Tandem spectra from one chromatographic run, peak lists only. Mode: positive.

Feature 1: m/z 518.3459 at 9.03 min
95.088(2)
121.104(2)
209.077(6)
515.383(23)
516.392(12)
518.346(100)

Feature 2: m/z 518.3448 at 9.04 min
107.085(5)
135.082(4)
139.076(3)
195.099(4)
201.131(3)
207.060(4)
209.078(12)
219.141(4)
289.181(5)
313.222(3)
515.339(9)
515.387(30)
516.340(11)
516.386(11)
518.344(100)

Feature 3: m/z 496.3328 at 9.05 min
83.087(5)
95.050(4)
111.045(4)
159.118(8)
161.134(5)
179.106(5)
377.266(5)
493.354(20)
494.354(18)
494.566(6)
496.331(100)

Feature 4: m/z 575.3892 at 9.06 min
109.100(4)
121.068(3)
123.042(3)
149.093(4)
171.101(5)
261.149(3)
263.163(7)
267.120(5)
275.128(5)
275.165(11)
283.115(3)
295.154(4)
321.234(3)
333.203(3)
505.353(3)
519.348(4)
535.347(3)
540.353(4)
572.391(3)
573.379(25)
573.419(27)
575.390(100)

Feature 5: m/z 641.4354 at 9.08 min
97.103(2)
111.081(3)
121.103(2)
123.079(3)
151.079(3)
151.114(2)
183.101(3)
193.120(3)
221.119(3)
273.192(2)
277.177(2)
283.264(9)
284.273(4)
311.292(6)
317.174(3)
319.229(3)
343.200(2)
345.206(6)
391.324(2)
503.331(2)
529.352(5)
638.396(7)
638.449(3)
638.603(4)
639.352(3)
639.416(15)
639.905(2)
641.436(100)

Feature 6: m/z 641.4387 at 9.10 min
97.104(2)
123.041(4)
135.080(2)
137.095(2)
153.091(2)
179.106(2)
195.102(2)
197.078(2)
199.100(2)
207.101(2)
211.096(4)
273.152(2)
283.261(13)
311.296(7)
343.188(3)
345.204(5)
347.224(3)
527.326(3)
529.351(5)
545.345(2)
621.394(2)
625.442(2)
638.414(8)
638.612(3)
639.333(2)
639.414(12)
639.615(2)
641.435(100)

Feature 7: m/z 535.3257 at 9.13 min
83.088(4)
95.087(4)
133.101(4)
137.058(4)
137.096(6)
145.100(4)
151.075(4)
153.093(4)
233.152(4)
235.127(5)
237.111(4)
263.163(22)
264.180(5)
293.212(13)
319.222(4)
353.189(5)
391.214(13)
392.211(4)
420.298(4)
532.371(21)
533.383(52)
533.451(5)
535.326(100)

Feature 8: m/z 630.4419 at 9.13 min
117.090(32)
122.104(24)
123.043(21)
125.094(33)
133.101(23)
139.074(22)
149.096(27)
153.092(27)
175.136(37)
179.105(20)
247.131(20)
257.153(21)
263.164(25)
291.192(25)
303.201(20)
305.164(21)
317.176(55)
333.168(35)
411.372(25)
431.280(25)
445.295(24)
505.330(29)
563.372(26)
621.420(31)
627.343(21)
627.412(100)
628.393(44)
630.444(87)

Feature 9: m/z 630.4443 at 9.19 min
125.096(28)
163.070(23)
227.130(28)
269.131(19)
305.169(19)
315.197(20)
317.171(42)
329.201(19)
331.156(42)
333.172(27)
335.185(22)
339.232(30)
345.210(27)
390.264(21)
506.336(20)
513.359(32)
517.343(20)
571.372(19)
593.383(60)
621.427(19)
627.386(100)
628.412(40)
630.440(77)

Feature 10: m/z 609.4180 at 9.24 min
109.101(4)
133.101(4)
145.101(6)
191.104(5)
200.955(6)
263.161(7)
283.205(4)
283.264(16)
293.135(6)
305.172(5)
311.300(5)
315.165(5)
323.144(5)
465.302(4)
571.357(7)
606.405(26)
606.440(23)
607.299(5)
607.420(35)
607.450(38)
609.411(100)

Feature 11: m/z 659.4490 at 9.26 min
117.091(11)
123.044(8)
131.083(8)
153.132(8)
183.102(8)
305.173(41)
306.182(10)
333.169(9)
347.221(21)
361.198(10)
407.325(7)
656.428(17)
657.331(7)
657.440(95)
659.440(100)

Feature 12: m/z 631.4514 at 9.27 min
107.085(11)
123.041(11)
139.112(11)
143.086(10)
149.134(18)
161.135(14)
165.059(10)
165.091(10)
173.101(16)
233.155(10)
239.182(13)
289.288(14)
317.171(14)
333.173(10)
333.213(14)
334.182(11)
347.224(16)
379.342(15)
382.357(10)
487.307(11)
513.352(26)
571.365(14)
593.377(11)
628.412(21)
629.397(100)
629.433(81)

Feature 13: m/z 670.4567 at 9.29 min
90.977(2)
126.102(2)
153.091(2)
177.124(2)
209.121(2)
247.137(2)
283.262(4)
311.297(6)
312.296(9)
361.173(2)
401.229(3)
402.242(2)
513.363(3)
667.450(13)
668.457(6)
670.456(100)

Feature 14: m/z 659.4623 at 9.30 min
107.085(17)
117.090(19)
147.081(14)
153.092(16)
187.111(15)
193.123(15)
197.080(17)
203.141(14)
213.110(13)
251.124(14)
291.210(14)
305.174(25)
317.170(32)
333.159(17)
335.175(19)
347.222(49)
361.218(17)
389.239(15)
403.208(15)
447.285(13)
505.348(13)
543.334(21)
545.345(14)
561.358(17)
656.427(20)
657.438(100)

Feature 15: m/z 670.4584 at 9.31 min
81.069(2)
123.044(2)
137.010(1)
161.133(1)
227.130(2)
237.111(2)
283.262(2)
303.198(1)
309.135(2)
311.294(4)
312.301(3)
331.167(1)
347.210(2)
349.206(1)
385.227(1)
399.218(2)
401.229(3)
425.345(2)
513.366(2)
530.354(2)
543.334(1)
581.422(2)
613.409(1)
667.467(6)
667.631(1)
668.415(3)
668.455(3)
670.455(100)

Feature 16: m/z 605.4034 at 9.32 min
80.951(5)
87.045(4)
163.111(4)
177.095(4)
261.143(4)
267.150(4)
283.263(9)
305.173(5)
306.184(4)
349.163(4)
449.331(9)
465.261(4)
491.335(4)
602.396(8)
603.427(36)
605.404(100)

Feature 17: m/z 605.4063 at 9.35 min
95.086(6)
263.158(8)
283.266(11)
295.150(5)
305.175(14)
307.189(6)
333.201(9)
363.205(5)
449.325(10)
602.406(11)
602.452(6)
603.398(43)
605.410(100)

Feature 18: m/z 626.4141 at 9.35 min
317.174(3)
478.992(5)
540.004(4)
541.008(10)
559.026(4)
622.030(5)
623.033(100)
623.429(4)
624.036(24)
626.413(17)

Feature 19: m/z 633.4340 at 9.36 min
149.096(10)
226.948(6)
263.123(12)
271.116(7)
283.267(8)
291.159(6)
311.305(7)
318.177(8)
319.184(8)
333.205(7)
347.217(8)
351.187(7)
425.343(7)
447.323(17)
630.410(28)
631.419(100)
633.439(83)

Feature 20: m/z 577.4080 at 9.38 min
151.077(7)
235.134(9)
269.139(7)
517.430(6)
574.378(15)
575.394(98)
577.408(100)

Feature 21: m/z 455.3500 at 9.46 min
184.893(3)
453.249(4)
453.339(4)
455.350(100)

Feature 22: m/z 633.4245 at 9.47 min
123.043(4)
165.090(3)
195.098(3)
311.294(7)
333.202(12)
447.319(6)
489.324(3)
515.364(4)
630.427(14)
631.426(43)
633.430(100)

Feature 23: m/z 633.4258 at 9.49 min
139.077(5)
181.121(5)
283.261(10)
311.296(5)
333.204(6)
387.249(6)
449.335(4)
630.440(9)
631.423(54)
633.429(100)

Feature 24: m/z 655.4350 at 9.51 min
137.057(3)
137.099(4)
141.087(3)
147.122(3)
181.085(3)
187.109(3)
211.055(3)
227.125(3)
311.293(5)
359.183(3)
632.437(4)
632.914(3)
636.458(3)
652.448(10)
653.437(10)
655.432(100)

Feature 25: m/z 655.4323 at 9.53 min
109.100(4)
125.058(4)
197.079(3)
303.163(3)
329.247(3)
473.319(4)
620.412(3)
632.436(3)
633.428(3)
652.459(11)
653.387(7)
653.444(18)
655.434(100)

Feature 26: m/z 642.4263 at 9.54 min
95.086(6)
137.009(6)
209.074(6)
283.262(17)
284.268(10)
311.295(12)
312.290(8)
317.173(21)
319.190(6)
345.201(5)
347.218(12)
349.202(5)
417.248(6)
527.340(7)
529.350(6)
587.554(7)
639.422(12)
639.456(15)
639.624(5)
640.422(10)
640.452(9)
642.426(100)

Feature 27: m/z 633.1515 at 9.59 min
73.048(2)
184.891(3)
223.096(2)
223.127(2)
226.051(2)
227.047(2)
279.124(2)
333.203(5)
355.067(2)
356.069(3)
357.063(5)
598.395(2)
629.437(3)
630.407(6)
631.430(17)
633.153(100)

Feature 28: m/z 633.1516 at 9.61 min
123.118(3)
175.150(3)
181.082(3)
193.119(3)
197.081(3)
223.097(3)
224.065(4)
263.159(5)
283.263(4)
285.006(3)
301.060(4)
333.203(12)
334.207(4)
347.219(5)
355.073(7)
357.068(6)
361.030(3)
377.190(3)
477.347(3)
531.331(4)
630.412(8)
631.424(26)
633.149(100)

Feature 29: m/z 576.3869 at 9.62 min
133.102(5)
181.050(5)
184.883(4)
263.162(7)
317.174(4)
319.236(6)
431.280(9)
517.389(4)
573.377(22)
574.319(4)
574.396(12)
576.386(100)

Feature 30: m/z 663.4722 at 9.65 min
123.044(7)
137.097(6)
171.102(6)
193.082(9)
197.080(6)
279.121(6)
311.297(25)
477.360(7)
505.348(13)
551.347(7)
660.417(7)
660.468(24)
661.373(8)
661.462(88)
663.472(100)

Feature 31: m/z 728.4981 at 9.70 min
137.059(1)
139.074(1)
237.108(1)
402.232(1)
639.451(2)
724.971(1)
725.471(3)
728.499(100)

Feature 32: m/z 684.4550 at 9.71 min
97.064(3)
125.096(3)
163.115(3)
167.108(4)
184.883(3)
195.099(3)
227.129(4)
241.141(3)
364.355(3)
381.393(3)
645.625(3)
661.450(4)
680.946(5)
681.464(6)
682.453(5)
684.455(100)

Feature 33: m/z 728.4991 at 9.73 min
117.091(2)
175.034(1)
401.229(1)
639.454(3)
640.471(1)
685.441(2)
724.954(1)
725.465(3)
725.493(4)
728.499(100)

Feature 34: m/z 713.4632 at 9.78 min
115.076(7)
118.094(4)
209.080(5)
211.094(48)
212.098(7)
435.349(3)
447.297(6)
505.340(4)
621.455(6)
623.465(100)
624.472(49)
625.463(11)
710.474(4)
711.487(8)
713.472(14)

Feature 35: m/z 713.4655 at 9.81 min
117.087(5)
123.083(4)
177.089(5)
209.079(6)
211.093(45)
212.098(6)
242.851(4)
331.204(6)
447.299(4)
505.339(5)
621.450(10)
623.463(100)
624.471(50)
625.472(6)
626.474(5)
680.454(4)
710.496(5)
711.471(5)
713.475(37)

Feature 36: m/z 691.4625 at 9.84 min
123.044(5)
178.095(4)
184.887(5)
217.105(8)
281.100(6)
395.376(9)
495.288(5)
688.445(6)
689.466(31)
689.514(63)
691.465(100)

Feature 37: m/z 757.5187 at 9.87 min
184.889(3)
284.814(2)
754.494(3)
755.482(7)
755.550(2)
757.518(100)

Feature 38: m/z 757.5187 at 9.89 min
117.090(1)
123.040(1)
157.086(1)
159.118(1)
184.894(1)
207.103(1)
227.127(1)
269.870(2)
446.710(1)
645.417(1)
669.464(1)
754.502(1)
755.456(3)
757.519(100)

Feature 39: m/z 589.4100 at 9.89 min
284.812(3)
333.166(9)
586.050(3)
587.387(12)
587.438(5)
587.549(100)
589.408(59)

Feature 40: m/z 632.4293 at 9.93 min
184.887(6)
319.222(6)
333.201(9)
346.788(8)
347.217(5)
349.166(7)
477.355(7)
629.449(18)
630.443(9)
630.511(5)
632.428(100)

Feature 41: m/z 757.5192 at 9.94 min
82.946(1)
95.087(1)
109.104(1)
195.101(1)
215.144(1)
233.176(1)
317.169(1)
337.163(1)
533.384(1)
755.488(1)
757.520(100)

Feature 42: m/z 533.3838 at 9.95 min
80.950(4)
107.049(2)
184.894(3)
219.103(2)
249.114(5)
252.878(2)
253.104(2)
282.279(5)
377.200(2)
531.381(9)
531.439(3)
531.868(2)
533.382(100)

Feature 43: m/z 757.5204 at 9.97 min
115.078(1)
117.090(1)
227.125(1)
284.816(1)
351.177(1)
389.254(1)
533.389(1)
721.990(1)
754.496(1)
754.579(1)
755.511(2)
757.518(100)

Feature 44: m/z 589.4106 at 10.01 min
123.041(5)
138.906(5)
151.077(5)
184.885(5)
195.101(5)
235.130(8)
284.817(7)
333.163(5)
346.773(5)
558.018(6)
587.392(24)
587.449(15)
587.548(100)
589.412(97)

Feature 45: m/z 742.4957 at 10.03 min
115.075(3)
176.133(3)
191.108(3)
342.773(3)
389.259(5)
719.506(3)
739.466(3)
739.540(3)
742.494(100)

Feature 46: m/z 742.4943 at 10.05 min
87.044(3)
719.993(3)
739.509(6)
742.496(100)

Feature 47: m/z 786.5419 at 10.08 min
80.948(3)
197.076(2)
223.091(2)
285.815(2)
587.430(2)
783.534(3)
786.541(100)

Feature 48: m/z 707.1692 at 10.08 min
140.068(2)
225.066(2)
279.244(2)
284.815(2)
285.008(3)
299.063(4)
341.019(2)
355.075(2)
356.071(6)
357.069(5)
358.071(2)
359.032(2)
421.231(3)
429.088(2)
431.090(2)
703.461(2)
703.517(2)
704.440(2)
704.481(3)
705.485(9)
707.170(100)

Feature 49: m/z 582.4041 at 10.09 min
149.095(3)
184.890(3)
209.078(3)
255.234(3)
558.017(4)
579.350(3)
579.421(4)
579.667(6)
580.423(3)
580.667(3)
582.403(100)

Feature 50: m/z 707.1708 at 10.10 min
167.054(2)
184.889(2)
209.077(2)
223.062(2)
224.064(1)
299.065(2)
300.057(2)
301.059(1)
343.020(2)
355.069(5)
356.068(4)
357.065(3)
358.060(1)
359.022(1)
361.027(3)
374.106(1)
377.188(2)
421.238(2)
430.098(1)
431.097(2)
703.516(2)
704.418(2)
704.484(3)
705.487(10)
707.170(100)

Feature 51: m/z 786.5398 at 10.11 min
121.101(1)
184.888(1)
284.808(2)
783.532(1)
784.178(1)
786.540(100)

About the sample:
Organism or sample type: Homo sapiens
Mass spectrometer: maXis
Preparation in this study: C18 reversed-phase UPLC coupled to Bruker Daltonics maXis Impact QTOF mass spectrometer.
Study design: Human fecal samples analysed by untargeted LC-MS metabolomics.
Material: feces
Method: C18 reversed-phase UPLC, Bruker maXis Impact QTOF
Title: ONR - Human- QTOF
MassIVE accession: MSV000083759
